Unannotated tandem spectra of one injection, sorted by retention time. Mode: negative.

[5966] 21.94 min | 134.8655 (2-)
134.8655(100%)
135.0450(1%)
135.0507(1%)

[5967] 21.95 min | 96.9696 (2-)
78.9588(100%)
96.9696(21%)

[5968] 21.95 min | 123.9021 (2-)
74.1207(1%)
123.9021(100%)

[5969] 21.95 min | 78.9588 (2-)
78.9588(100%)

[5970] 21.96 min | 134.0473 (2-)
92.0253(2%)
107.0364(8%)
134.0474(100%)

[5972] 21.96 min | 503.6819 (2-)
71.0134(12%)
89.0243(37%)
96.0090(16%)
99.0565(9%)
101.0244(30%)
113.0357(38%)
119.0350(42%)
179.0464(38%)
179.0562(15%)
196.0730(100%)
214.0832(68%)
221.0669(48%)
401.2498(10%)
582.6601(10%)
583.8473(9%)
624.2703(10%)
773.8481(11%)
877.6600(12%)

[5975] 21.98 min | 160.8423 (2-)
160.8423(100%)
160.8924(1%)

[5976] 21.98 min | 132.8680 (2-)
63.5883(1%)
71.0135(1%)
115.0037(3%)
132.8680(100%)

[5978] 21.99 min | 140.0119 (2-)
78.9588(100%)
140.0119(9%)

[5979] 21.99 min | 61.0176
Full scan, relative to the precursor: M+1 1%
61.0176(100%)

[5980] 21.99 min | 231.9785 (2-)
59.0133(100%)
187.9888(9%)

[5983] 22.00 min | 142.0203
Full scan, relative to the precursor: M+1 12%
59.0133(100%)
60.0167(98%)
80.9631(7%)

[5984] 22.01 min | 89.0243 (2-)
55.0018(3%)
57.7368(3%)
57.9860(2%)
59.0133(10%)
67.6477(2%)
69.2785(2%)
69.8009(2%)
73.2264(2%)
74.0569(2%)
89.0243(100%)
97.1518(3%)
97.8222(3%)
108.5198(3%)

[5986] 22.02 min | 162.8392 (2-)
119.0503(1%)
162.8393(100%)

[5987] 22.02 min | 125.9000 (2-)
71.4559(1%)
125.8999(100%)

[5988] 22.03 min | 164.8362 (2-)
121.0296(1%)
164.8363(100%)

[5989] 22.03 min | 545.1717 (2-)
85.0293(19%)
87.0085(4%)
89.0243(64%)
91.6325(5%)
95.0137(8%)
97.0295(4%)
101.0244(63%)
113.0245(100%)
119.0351(63%)
125.0245(33%)
131.0351(9%)
143.0353(16%)
161.0457(55%)
179.0564(37%)
221.0667(30%)
323.0979(11%)
383.1200(59%)
545.1729(18%)

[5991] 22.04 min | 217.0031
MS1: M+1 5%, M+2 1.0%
59.0133(100%)
96.9696(5%)
174.9926(45%)
217.0033(11%)

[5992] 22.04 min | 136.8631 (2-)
59.0134(2%)
78.9588(2%)
92.9771(3%)
93.0344(1%)
136.8629(100%)

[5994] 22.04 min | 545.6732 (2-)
85.0293(15%)
87.0086(6%)
89.0242(85%)
95.0138(14%)
101.0244(91%)
102.0279(6%)
113.0245(100%)
119.0351(76%)
125.0245(48%)
131.0353(8%)
143.0351(23%)
159.0300(6%)
161.0457(70%)
179.0564(34%)
221.0667(46%)
323.0993(17%)
383.1201(59%)
384.1236(16%)

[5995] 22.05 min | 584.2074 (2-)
89.0243(26%)
96.0092(30%)
99.0564(13%)
101.0245(44%)
113.0245(19%)
113.0358(37%)
119.0351(36%)
125.0245(19%)
137.0358(4%)
153.0670(4%)
161.0457(11%)
179.0464(44%)
179.0563(31%)
196.0730(100%)
214.0836(56%)
221.0669(28%)
262.0930(4%)
383.1201(14%)

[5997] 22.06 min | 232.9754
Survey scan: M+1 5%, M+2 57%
59.0133(100%)
188.9858(7%)

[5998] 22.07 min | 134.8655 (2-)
134.8655(100%)
135.0450(1%)
135.0507(1%)

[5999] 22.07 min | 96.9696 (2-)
78.9588(100%)
96.9696(23%)

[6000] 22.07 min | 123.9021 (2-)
74.1232(1%)
123.9021(100%)

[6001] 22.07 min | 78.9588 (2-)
78.9588(100%)

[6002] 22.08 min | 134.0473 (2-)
91.6330(3%)
92.0253(1%)
107.0364(8%)
134.0474(100%)

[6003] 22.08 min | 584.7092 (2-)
89.0243(22%)
96.0091(30%)
99.0564(13%)
101.0244(36%)
113.0244(13%)
113.0357(34%)
119.0352(26%)
125.0244(7%)
161.0457(14%)
179.0469(45%)
179.0558(42%)
180.0499(5%)
196.0729(100%)
197.0761(7%)
214.0836(49%)
215.0869(6%)
221.0669(31%)
383.1187(11%)

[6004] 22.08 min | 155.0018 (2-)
59.0132(4%)
73.0292(5%)
78.9587(37%)
82.8488(3%)
91.6336(4%)
96.9696(100%)
103.0614(3%)
111.0816(3%)
129.4945(4%)
136.9180(13%)
146.2064(3%)
149.0014(3%)
158.1167(3%)

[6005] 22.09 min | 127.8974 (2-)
54.5482(1%)
65.4104(1%)
78.9816(1%)
79.6056(1%)
86.0246(2%)
89.6838(1%)
115.5218(1%)
124.5317(1%)
127.8974(100%)
146.4291(1%)
146.9115(1%)

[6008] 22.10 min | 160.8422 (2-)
160.8423(100%)
160.8927(1%)

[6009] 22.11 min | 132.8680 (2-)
71.0134(1%)
115.0038(2%)
132.8680(100%)

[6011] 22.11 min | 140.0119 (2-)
78.9588(100%)
140.0120(9%)

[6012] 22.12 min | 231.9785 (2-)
59.0133(100%)
187.9888(10%)

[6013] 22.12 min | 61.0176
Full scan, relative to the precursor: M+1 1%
61.0176(100%)

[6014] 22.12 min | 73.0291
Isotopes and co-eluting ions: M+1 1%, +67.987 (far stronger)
56.9911(1%)
73.0291(100%)

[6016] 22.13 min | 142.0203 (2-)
59.0133(97%)
60.0167(100%)
80.9630(12%)

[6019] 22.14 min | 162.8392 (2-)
162.8393(100%)
162.8936(1%)

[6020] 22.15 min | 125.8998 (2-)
71.4579(1%)
125.8999(100%)

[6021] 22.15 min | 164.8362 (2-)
93.0344(1%)
121.0295(1%)
164.8363(100%)

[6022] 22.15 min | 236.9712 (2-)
59.0133(100%)
133.9682(8%)
177.9581(7%)

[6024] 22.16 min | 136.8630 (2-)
59.0133(2%)
78.9588(2%)
92.9770(2%)
93.0345(1%)
136.8630(100%)

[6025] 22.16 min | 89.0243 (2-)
50.7409(2%)
52.8891(2%)
54.7365(3%)
56.8965(2%)
57.9730(2%)
59.0132(13%)
62.3572(2%)
62.8986(3%)
71.0132(2%)
72.5402(2%)
89.0243(100%)
106.7840(2%)
109.4677(3%)

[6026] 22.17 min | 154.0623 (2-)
71.5569(1%)
72.0088(3%)
78.9588(18%)
80.0376(2%)
81.0456(1%)
91.6317(2%)
93.0458(27%)
93.8375(2%)
96.9696(9%)
107.1096(2%)
108.0568(3%)
110.0723(11%)
114.8922(1%)
118.0411(2%)
136.0517(8%)
137.0357(31%)
147.3784(2%)
154.0623(100%)

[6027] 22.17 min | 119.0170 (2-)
54.7732(1%)
54.9001(1%)
56.4103(1%)
59.0131(1%)
60.9745(2%)
61.1064(1%)
73.1564(1%)
74.8520(1%)
76.9697(31%)
84.2401(1%)
94.9805(10%)
99.7354(1%)
101.0064(2%)
109.0921(1%)
110.5192(1%)
117.0013(2%)
119.0170(100%)
135.0950(1%)

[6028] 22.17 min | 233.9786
59.0133(100%)
60.0167(34%)
189.9880(6%)

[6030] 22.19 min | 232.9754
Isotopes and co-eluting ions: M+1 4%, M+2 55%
59.0133(100%)
188.9857(6%)

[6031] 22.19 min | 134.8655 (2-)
134.8655(100%)
135.0450(1%)
135.0507(1%)

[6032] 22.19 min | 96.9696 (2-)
78.9588(100%)
96.9696(23%)

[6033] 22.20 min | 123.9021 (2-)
123.9021(100%)

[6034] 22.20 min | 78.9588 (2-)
78.9588(100%)

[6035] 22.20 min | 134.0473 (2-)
61.9255(1%)
107.0364(8%)
134.0473(100%)

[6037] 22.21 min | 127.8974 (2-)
57.4785(1%)
63.8037(1%)
77.4791(1%)
86.0246(2%)
89.0244(1%)
90.1370(1%)
91.6320(1%)
96.7916(1%)
100.0404(1%)
127.8974(100%)

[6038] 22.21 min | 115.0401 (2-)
59.0133(11%)
71.0498(100%)
73.0404(3%)
97.0296(6%)
115.0401(64%)
131.0644(3%)

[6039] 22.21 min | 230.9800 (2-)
59.0133(100%)
186.9906(6%)

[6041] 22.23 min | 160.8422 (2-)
160.8423(100%)
160.8929(1%)
160.9144(1%)

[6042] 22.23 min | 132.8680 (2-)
71.0134(1%)
115.0038(1%)
132.8680(100%)

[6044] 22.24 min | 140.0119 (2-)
78.9588(100%)
140.0120(8%)

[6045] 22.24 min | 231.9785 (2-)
59.0133(100%)
187.9888(9%)

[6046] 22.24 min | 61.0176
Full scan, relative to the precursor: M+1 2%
61.0176(100%)

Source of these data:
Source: Mus musculus
Instrument: Thermo Exactive Plus Orbitrap
Study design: Mouse bone marrow-derived macrophages were stimulated with LPS, cystine starvation, or both to study a lytic cell death driven by innate immune signaling and metabolic disruption. Polar metabolites were profiled by untargeted HILIC LC-MS in positive and negative modes.
Time: 9 h
Genotype: wild type
Treatment: cystine starvation plus LPS
Material: bone marrow-derived macrophages
Method: HILIC, negative mode
Data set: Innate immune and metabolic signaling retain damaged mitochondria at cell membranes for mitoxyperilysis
